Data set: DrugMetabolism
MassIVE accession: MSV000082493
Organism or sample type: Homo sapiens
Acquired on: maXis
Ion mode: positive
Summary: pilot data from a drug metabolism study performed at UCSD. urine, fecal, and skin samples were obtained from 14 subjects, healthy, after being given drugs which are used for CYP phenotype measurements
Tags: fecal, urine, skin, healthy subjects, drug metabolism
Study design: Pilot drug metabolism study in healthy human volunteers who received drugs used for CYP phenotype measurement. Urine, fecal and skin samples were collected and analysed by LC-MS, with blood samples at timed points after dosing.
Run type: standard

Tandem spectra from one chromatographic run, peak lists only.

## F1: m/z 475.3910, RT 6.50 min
```
121.0105 , 291
139.0170 , 128
152.9986 , 407
153.9964 , 92
155.0153 , 220
156.0090 , 92
163.0730 , 81
171.0136 , 531
172.0122 , 191
202.1121 , 92
221.0943 , 96
223.1192 , 992
224.1152 , 74
239.1111 , 776
240.1351 , 120
269.1351 , 81
275.0428 , 74
279.8926 , 99
296.0544 , 78
367.1233 , 124
385.3362 , 103
386.3242 , 81
391.3076 , 999
392.3071 , 365
393.3096 , 128
407.2983 , 99
409.3147 , 99
417.3813 , 89
453.6860 , 89
454.3094 , 96
458.7011 , 78
461.3215 , 71
473.2730 , 131
473.3528 , 78
473.3754 , 117
473.4131 , 145
```

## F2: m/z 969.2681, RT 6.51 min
```
207.0364 , 90
223.0630 , 157
225.0396 , 215
239.0978 , 98
281.0513 , 153
285.0094 , 105
297.0769 , 189
299.0630 , 290
300.0630 , 92
301.0571 , 251
355.0687 , 999
356.0721 , 428
357.0677 , 442
359.0261 , 416
359.0648 , 92
360.0277 , 183
371.1008 , 844
372.0963 , 300
373.0896 , 125
374.0900 , 113
415.0384 , 102
429.0871 , 830
430.0883 , 362
431.0845 , 261
432.0870 , 84
445.1218 , 657
446.1190 , 314
447.1140 , 201
463.1367 , 92
503.0989 , 111
504.1096 , 137
519.1371 , 275
652.1507 , 94
949.2637 , 102
950.2634 , 149
951.2860 , 161
```

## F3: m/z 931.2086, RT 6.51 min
```
110.0687 , 59
197.0761 , 53
215.0249 , 55
217.0529 , 59
221.0288 , 66
223.0634 , 195
225.0628 , 53
280.1886 , 57
283.0454 , 112
299.0651 , 189
300.0636 , 101
301.0589 , 68
355.0717 , 114
356.0734 , 92
357.0697 , 55
359.0207 , 57
360.0185 , 50
360.0425 , 61
371.0960 , 171
371.1447 , 57
372.0980 , 116
373.0980 , 68
422.2937 , 61
429.0856 , 116
430.0779 , 108
445.1147 , 125
447.1209 , 116
473.2532 , 66
497.3333 , 57
579.1278 , 66
669.4720 , 55
699.4684 , 55
910.7314 , 57
929.2302 , 314
929.3615 , 61
931.2072 , 999
```

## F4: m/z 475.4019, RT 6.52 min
```
124.0827 , 27
137.0047 , 91
139.0174 , 29
152.9979 , 57
155.0172 , 26
156.0093 , 46
170.9465 , 28
171.0119 , 324
173.0083 , 21
173.0555 , 32
173.0773 , 20
221.1068 , 24
223.1169 , 185
224.1175 , 33
225.1181 , 27
227.0267 , 24
239.1141 , 154
257.0252 , 25
268.0698 , 27
271.1703 , 27
288.0156 , 22
305.0488 , 20
368.1586 , 22
385.3412 , 28
387.3347 , 21
391.3078 , 151
392.3047 , 21
409.2850 , 20
419.2334 , 20
421.2363 , 21
434.9727 , 26
457.3919 , 20
472.2886 , 20
473.3769 , 28
473.3980 , 33
475.3996 , 999
```

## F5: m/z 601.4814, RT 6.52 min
```
123.0723 , 39
147.0720 , 27
151.0184 , 26
167.1749 , 31
194.9924 , 28
195.0329 , 28
197.0093 , 75
198.0085 , 39
198.9978 , 30
213.0072 , 107
214.0041 , 43
214.9826 , 45
229.0031 , 90
230.0031 , 33
232.9926 , 32
267.0856 , 67
267.1160 , 26
269.0834 , 43
269.2452 , 25
281.1028 , 42
282.1177 , 24
298.1010 , 25
301.0956 , 37
303.0416 , 24
337.1021 , 31
349.1927 , 25
349.2182 , 27
365.1719 , 26
426.8221 , 33
436.3240 , 31
475.3700 , 27
519.3838 , 29
557.5082 , 29
582.3826 , 25
586.6686 , 26
601.4862 , 999
```

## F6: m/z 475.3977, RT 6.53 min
```
75.0193 , 24
99.1128 , 21
121.0086 , 28
137.0020 , 70
139.0119 , 39
148.9526 , 35
150.1089 , 29
153.0025 , 111
155.0096 , 35
155.0284 , 26
171.0019 , 63
172.0160 , 50
173.0072 , 89
192.8995 , 23
195.0661 , 21
205.1088 , 22
221.1079 , 45
223.1172 , 278
224.1219 , 23
239.1229 , 49
263.1252 , 23
307.9839 , 25
331.1277 , 22
333.0334 , 22
386.2973 , 25
390.2869 , 40
391.3066 , 125
392.3080 , 77
393.3051 , 47
407.3096 , 41
419.2292 , 49
433.2991 , 23
453.9860 , 22
455.1152 , 23
473.0064 , 33
475.4002 , 999
```

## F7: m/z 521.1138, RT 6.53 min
```
167.0544 , 126
193.1226 , 105
199.0567 , 111
221.2251 , 80
223.0615 , 999
224.0677 , 194
225.0397 , 289
226.0521 , 157
235.0035 , 95
239.1082 , 123
243.0864 , 74
244.9395 , 77
276.8545 , 86
278.8553 , 86
281.0447 , 92
283.0420 , 169
291.1338 , 74
297.0766 , 151
298.0844 , 74
299.0627 , 759
300.0027 , 80
300.0612 , 486
301.0595 , 280
302.0549 , 105
313.2161 , 74
347.1786 , 181
356.2439 , 74
359.0119 , 89
415.0339 , 148
459.2970 , 92
469.1588 , 77
475.3953 , 145
476.4066 , 157
489.7448 , 77
498.0134 , 92
519.3853 , 83
```

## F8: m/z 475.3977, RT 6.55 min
```
95.0777 , 39
117.9541 , 32
121.0093 , 49
123.1126 , 24
137.0046 , 166
138.0038 , 76
141.0093 , 27
153.0040 , 63
155.0135 , 58
157.0316 , 32
169.0307 , 28
171.0130 , 168
173.0084 , 23
173.0686 , 24
189.0251 , 27
221.1160 , 37
223.0074 , 31
223.1165 , 225
224.1258 , 26
225.0422 , 28
239.1080 , 85
240.1081 , 58
262.1111 , 34
263.0399 , 38
384.3259 , 51
391.2980 , 63
391.3344 , 31
395.3233 , 24
422.2393 , 37
431.3023 , 40
436.1553 , 24
457.4089 , 32
472.3548 , 24
473.2704 , 26
473.4045 , 52
475.4012 , 999
```

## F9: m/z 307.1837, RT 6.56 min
```
97.0986 , 72
142.0265 , 72
145.0993 , 75
158.0206 , 54
162.9805 , 66
171.0127 , 69
181.0480 , 57
185.0633 , 87
195.0664 , 87
207.1207 , 48
213.1361 , 72
216.0002 , 48
216.9943 , 75
224.9730 , 66
237.9788 , 112
238.9024 , 75
245.1218 , 72
248.9887 , 66
250.9726 , 115
254.1243 , 63
255.9010 , 72
265.0184 , 57
282.0366 , 60
282.8979 , 75
292.6824 , 87
293.1868 , 78
295.6847 , 54
302.6841 , 66
305.1555 , 999
```

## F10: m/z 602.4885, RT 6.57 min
```
151.0156 , 28
151.0766 , 32
178.9899 , 30
179.0131 , 29
194.9916 , 92
196.9826 , 32
197.0128 , 91
198.0087 , 41
198.9921 , 37
199.0093 , 38
211.0074 , 43
213.0051 , 107
214.0041 , 78
214.9865 , 65
216.9821 , 36
220.0303 , 31
229.0029 , 67
229.9984 , 40
232.9922 , 49
245.9514 , 44
247.0078 , 79
267.0877 , 135
281.1067 , 80
283.0956 , 59
285.1111 , 29
292.0651 , 34
327.0747 , 33
345.8081 , 38
375.3293 , 29
422.0300 , 32
425.1521 , 30
473.8641 , 42
493.1689 , 34
599.5475 , 30
600.5411 , 29
602.4872 , 999
```

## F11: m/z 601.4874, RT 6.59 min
```
178.9659 , 28
180.9788 , 72
182.9892 , 27
194.9919 , 47
196.0778 , 24
197.0110 , 102
210.9949 , 27
213.0071 , 106
214.9825 , 25
223.0637 , 30
228.9700 , 22
228.9991 , 166
231.0112 , 26
247.0110 , 61
264.1813 , 22
267.0862 , 61
269.1946 , 27
281.1035 , 30
283.0892 , 24
300.0583 , 25
326.3627 , 21
351.1796 , 43
434.1142 , 23
435.2887 , 22
436.3037 , 25
449.2872 , 34
518.3898 , 22
520.3831 , 22
540.2968 , 26
546.9791 , 27
578.9992 , 22
591.3796 , 22
598.2824 , 25
599.4662 , 33
599.5533 , 34
601.4865 , 999
```

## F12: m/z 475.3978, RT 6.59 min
```
137.0043 , 45
138.0022 , 44
139.0185 , 32
153.0029 , 92
155.0142 , 78
156.0179 , 40
171.0113 , 198
191.9772 , 28
193.1930 , 39
195.1064 , 29
200.9835 , 31
203.0929 , 29
206.1152 , 52
223.1202 , 213
224.1171 , 53
237.8684 , 29
239.1114 , 165
242.1164 , 37
301.9977 , 37
314.2794 , 32
326.9357 , 32
330.8151 , 27
349.9970 , 31
384.3094 , 27
386.9820 , 44
391.3069 , 230
391.6531 , 27
392.3152 , 29
407.3023 , 27
407.9792 , 37
414.3205 , 41
417.2219 , 33
421.2226 , 39
427.1902 , 31
432.4348 , 36
475.4026 , 999
```

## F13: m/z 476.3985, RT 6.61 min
```
109.0646 , 206
121.0137 , 227
123.0349 , 133
135.1135 , 193
137.0056 , 799
137.9939 , 140
153.0011 , 653
155.0170 , 646
165.1231 , 140
171.0149 , 806
213.1083 , 180
221.1003 , 107
223.1170 , 660
224.1248 , 426
225.1091 , 120
231.0132 , 206
239.1097 , 893
240.1137 , 193
258.9938 , 206
286.0325 , 113
308.8886 , 120
318.9207 , 120
321.0802 , 153
335.2169 , 140
363.1456 , 127
384.3303 , 173
391.3076 , 999
392.3133 , 353
392.9819 , 147
393.3055 , 140
394.7672 , 267
413.7355 , 253
437.2970 , 180
451.0123 , 187
461.7325 , 180
474.3813 , 213
```

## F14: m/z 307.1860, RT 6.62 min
```
100.0782 , 91
118.9648 , 104
119.9534 , 84
123.0781 , 91
138.0578 , 94
140.9832 , 71
145.9482 , 64
173.1050 , 84
193.9652 , 64
196.0726 , 74
210.0540 , 84
216.0912 , 84
221.8909 , 71
239.1117 , 141
247.0085 , 87
247.8879 , 67
248.9908 , 77
250.9681 , 67
251.0081 , 87
252.9801 , 64
265.0024 , 114
265.0518 , 87
266.9543 , 101
276.1541 , 74
278.0280 , 118
278.9570 , 71
283.8998 , 81
283.9169 , 87
292.1775 , 124
293.1801 , 74
294.1798 , 87
305.1562 , 999
305.2483 , 87
305.2792 , 67
305.3044 , 87
307.1880 , 71
```

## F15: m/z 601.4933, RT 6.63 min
```
97.0960 , 17
179.0014 , 23
180.9713 , 23
194.9930 , 110
197.0067 , 60
199.0113 , 23
199.2033 , 20
213.0031 , 83
214.9847 , 63
215.9842 , 23
216.0019 , 16
228.9930 , 79
230.0042 , 38
230.9995 , 30
238.9663 , 18
247.0129 , 41
267.0834 , 52
269.0119 , 20
281.0706 , 26
281.1076 , 29
282.1092 , 18
283.0988 , 23
285.0478 , 26
291.1752 , 23
297.1079 , 19
301.0953 , 31
303.1016 , 23
351.1814 , 31
435.2795 , 30
449.2937 , 35
461.1502 , 20
521.3829 , 23
538.0383 , 17
571.3963 , 27
599.4902 , 27
601.4857 , 999
```

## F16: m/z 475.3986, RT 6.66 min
```
85.0962 , 24
97.0972 , 27
121.0117 , 74
123.0098 , 47
137.0089 , 31
152.9934 , 30
154.0042 , 26
154.0447 , 34
155.0147 , 96
171.0107 , 286
172.0097 , 22
206.1038 , 34
213.1190 , 31
221.0971 , 37
223.1183 , 251
224.1071 , 46
225.1287 , 27
239.1118 , 171
240.1168 , 44
241.1133 , 53
297.0399 , 39
301.0533 , 25
337.1035 , 26
391.3099 , 208
392.3121 , 53
394.3216 , 30
408.2974 , 37
415.3058 , 24
420.2406 , 24
425.1131 , 31
453.2049 , 45
457.6514 , 41
464.2160 , 32
472.3594 , 28
473.2743 , 26
475.3997 , 999
```

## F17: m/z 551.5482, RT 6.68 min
```
208.1436 , 124
214.0143 , 170
217.1046 , 129
223.9991 , 134
238.1278 , 106
265.2596 , 115
268.2665 , 299
269.2610 , 143
280.2650 , 138
281.2960 , 212
282.2777 , 686
287.2925 , 111
295.3158 , 341
296.3225 , 207
298.3460 , 152
299.3136 , 193
299.3484 , 175
310.3116 , 249
311.3063 , 562
313.3185 , 285
330.0105 , 111
337.1075 , 111
352.1779 , 152
414.7237 , 129
421.5045 , 143
422.0153 , 106
426.7988 , 115
461.3218 , 106
473.2166 , 120
483.5403 , 111
530.3855 , 157
548.0715 , 120
548.4753 , 147
548.5051 , 111
549.5383 , 221
551.5515 , 999
```

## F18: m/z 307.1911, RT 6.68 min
```
85.0970 , 113
95.0438 , 46
105.0313 , 72
119.0850 , 82
134.9780 , 56
139.0499 , 87
148.0356 , 62
167.1395 , 67
167.9855 , 59
171.0200 , 116
184.9510 , 59
185.0454 , 51
193.1472 , 67
197.0760 , 77
198.0569 , 67
207.0886 , 49
211.0827 , 49
218.1281 , 62
225.9070 , 54
237.1178 , 77
237.8913 , 49
238.9060 , 77
244.9419 , 51
248.2501 , 62
250.1754 , 105
262.1911 , 46
263.8949 , 59
265.0152 , 74
268.9814 , 62
270.9725 , 54
273.0240 , 54
274.0517 , 108
278.0394 , 46
280.0118 , 85
304.0667 , 44
305.1563 , 999
```

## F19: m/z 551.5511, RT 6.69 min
```
83.0806 , 62
121.0991 , 53
163.1064 , 57
237.1230 , 57
268.2676 , 134
277.0345 , 64
280.2607 , 94
281.2901 , 77
282.2880 , 174
283.2800 , 83
295.3129 , 140
296.3001 , 253
297.0953 , 53
299.3039 , 121
299.3647 , 70
307.2719 , 57
310.3179 , 149
311.3227 , 83
313.3206 , 106
314.3227 , 181
327.3016 , 59
327.3548 , 72
349.1198 , 53
375.3631 , 57
438.8176 , 53
494.9834 , 55
507.9985 , 72
513.9598 , 55
517.5254 , 117
530.4987 , 62
533.4650 , 59
535.2254 , 72
548.0496 , 81
549.5191 , 74
549.5588 , 59
551.5502 , 999
```

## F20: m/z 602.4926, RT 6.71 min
```
123.1100 , 45
178.9958 , 38
182.9891 , 62
194.9928 , 174
196.9801 , 51
197.0109 , 181
198.9919 , 159
199.0324 , 41
199.0654 , 51
210.9943 , 42
211.0297 , 42
213.0062 , 272
214.0081 , 41
214.9963 , 42
216.9848 , 48
228.9996 , 200
230.9937 , 100
247.0131 , 104
249.0806 , 59
267.0887 , 121
269.0895 , 62
281.1036 , 76
284.0378 , 36
300.0628 , 45
303.2614 , 36
350.3375 , 47
354.2191 , 45
362.7079 , 38
391.0457 , 44
433.9828 , 41
436.2804 , 39
522.2661 , 36
558.0065 , 39
583.5139 , 39
599.3864 , 50
602.4874 , 999
```

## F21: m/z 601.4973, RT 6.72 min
```
115.9614 , 229
156.9822 , 336
176.9863 , 229
180.0040 , 287
182.0777 , 254
182.9941 , 254
194.9937 , 573
197.0118 , 999
198.0127 , 221
198.9893 , 753
200.0169 , 237
213.0049 , 450
213.9980 , 246
214.9863 , 565
221.0415 , 237
229.0032 , 728
247.0137 , 336
251.2708 , 270
267.0849 , 475
268.0949 , 442
281.1089 , 254
282.1028 , 254
283.0704 , 287
284.0917 , 237
297.1014 , 581
299.0636 , 229
321.0587 , 237
335.6723 , 262
393.3541 , 262
417.0443 , 311
435.2767 , 368
436.3034 , 516
500.5580 , 237
558.0305 , 278
599.2585 , 246
599.3250 , 229
```

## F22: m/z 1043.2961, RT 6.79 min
```
223.0639 , 243
225.0413 , 128
239.0938 , 196
285.0081 , 213
286.0083 , 102
295.1004 , 153
297.0832 , 97
299.0597 , 486
300.0623 , 111
301.0552 , 99
355.0692 , 999
356.0680 , 285
357.0643 , 131
359.0303 , 483
360.0269 , 149
361.0259 , 90
371.1024 , 873
372.1045 , 237
373.0919 , 163
374.0992 , 118
415.0362 , 91
429.0885 , 551
430.0895 , 206
431.0840 , 196
445.1233 , 500
446.1195 , 171
447.1227 , 219
448.1175 , 115
503.1112 , 419
504.1087 , 221
505.1039 , 94
520.1388 , 78
963.2441 , 83
964.2422 , 83
1024.2778 , 103
1025.2814 , 78
```

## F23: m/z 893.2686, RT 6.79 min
```
167.0522 , 108
223.0641 , 191
224.0674 , 89
225.0431 , 117
239.0938 , 160
286.0090 , 69
297.0852 , 135
298.0792 , 66
299.0620 , 492
300.0614 , 92
301.0611 , 65
355.0695 , 999
356.0692 , 347
357.0680 , 188
359.0253 , 343
360.0310 , 101
371.1017 , 852
372.1009 , 271
373.0996 , 143
415.0433 , 94
429.0886 , 352
430.0903 , 120
431.0897 , 130
445.1208 , 554
446.1239 , 234
447.1187 , 95
448.1223 , 100
503.1053 , 291
504.1114 , 92
519.1428 , 57
520.1346 , 69
577.1271 , 91
815.2020 , 68
818.2081 , 62
875.2681 , 57
876.2429 , 97
```

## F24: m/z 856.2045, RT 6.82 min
```
167.0534 , 35
223.0635 , 115
224.0626 , 49
225.0451 , 75
227.0384 , 41
285.0055 , 35
286.0170 , 34
287.0052 , 46
297.0795 , 53
299.0638 , 195
300.0621 , 116
301.0590 , 63
355.0715 , 347
356.0713 , 236
357.0676 , 229
358.0681 , 111
359.0277 , 114
360.0245 , 66
361.0239 , 100
362.0263 , 42
371.1013 , 310
372.1005 , 177
373.1006 , 296
374.1009 , 100
375.0934 , 34
429.0856 , 82
430.0863 , 51
431.0888 , 69
432.0876 , 46
445.1184 , 84
446.1173 , 133
447.1183 , 158
448.1196 , 83
449.1082 , 41
853.2527 , 50
856.2062 , 999
```

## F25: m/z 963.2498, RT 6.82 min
```
149.0430 , 139
167.0535 , 192
221.0842 , 67
225.0423 , 239
239.0943 , 686
240.0959 , 153
241.0934 , 87
281.0492 , 107
285.0111 , 85
295.1066 , 74
297.1037 , 49
299.0608 , 999
300.0651 , 122
301.0597 , 192
303.0312 , 41
313.1123 , 53
341.0182 , 43
344.9796 , 57
355.0708 , 853
356.0684 , 247
357.0652 , 121
358.0674 , 62
359.0274 , 465
360.0294 , 119
361.0261 , 80
369.1245 , 57
415.0367 , 195
416.0363 , 134
418.9973 , 76
429.0881 , 781
430.0868 , 228
431.0829 , 150
489.0528 , 40
503.1082 , 467
504.1082 , 283
505.1031 , 108
```

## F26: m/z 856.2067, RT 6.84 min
```
167.0519 , 51
223.0629 , 164
224.0649 , 66
225.0422 , 97
227.0406 , 57
240.0904 , 46
285.0114 , 90
286.0092 , 82
287.0031 , 60
297.0814 , 60
299.0621 , 212
300.0629 , 131
301.0598 , 151
355.0698 , 425
356.0702 , 330
357.0702 , 422
358.0687 , 73
359.0290 , 71
359.0587 , 48
360.0289 , 106
361.0256 , 157
371.1004 , 444
372.1027 , 341
373.0989 , 378
374.0954 , 155
429.0949 , 74
430.0888 , 81
431.0862 , 138
432.0849 , 69
445.1216 , 121
446.1192 , 161
447.1158 , 168
448.1234 , 87
449.1212 , 86
818.2151 , 46
856.2042 , 999
```

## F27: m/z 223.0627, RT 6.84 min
```
117.0836 , 112
138.9779 , 138
148.9582 , 165
156.9776 , 218
174.9959 , 112
182.9588 , 101
200.9715 , 500
223.0650 , 999
```

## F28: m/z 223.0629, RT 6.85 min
```
136.0840 , 164
139.9150 , 190
155.9779 , 146
156.9798 , 181
162.0881 , 258
165.1049 , 258
177.9530 , 181
187.9743 , 164
188.9684 , 172
200.9684 , 999
209.0158 , 146
223.0605 , 861
```

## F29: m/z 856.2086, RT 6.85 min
```
223.0653 , 114
225.0576 , 70
285.0100 , 79
287.0045 , 58
297.0786 , 61
298.0836 , 57
299.0643 , 134
300.0651 , 108
301.0586 , 119
355.0699 , 362
356.0720 , 225
357.0661 , 378
358.0670 , 93
359.0268 , 42
359.0680 , 38
360.0315 , 125
361.0316 , 134
362.0248 , 42
371.1012 , 355
372.1020 , 198
373.0987 , 319
374.0990 , 132
375.0918 , 52
429.0894 , 108
430.0863 , 49
431.0904 , 90
432.0773 , 37
445.1169 , 113
446.1195 , 139
447.1165 , 205
448.1248 , 36
506.1046 , 39
852.2494 , 41
853.2508 , 61
854.2381 , 58
856.2069 , 999
```

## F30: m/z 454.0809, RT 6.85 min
```
137.0047 , 76
149.0540 , 116
155.0101 , 73
171.0122 , 100
190.0081 , 105
195.0677 , 73
221.0986 , 62
223.0639 , 999
223.1177 , 189
224.0671 , 213
225.0457 , 467
226.0408 , 73
226.0629 , 62
227.0222 , 78
228.0346 , 67
245.1022 , 73
262.8922 , 113
267.9925 , 73
280.9134 , 59
285.0189 , 76
299.0577 , 122
299.0987 , 92
318.7970 , 92
343.8336 , 81
360.9228 , 62
363.9069 , 70
373.8996 , 62
381.8036 , 86
391.3089 , 257
397.2906 , 84
424.8087 , 65
426.7900 , 78
445.0365 , 127
446.0361 , 59
446.9912 , 62
452.4115 , 59
```
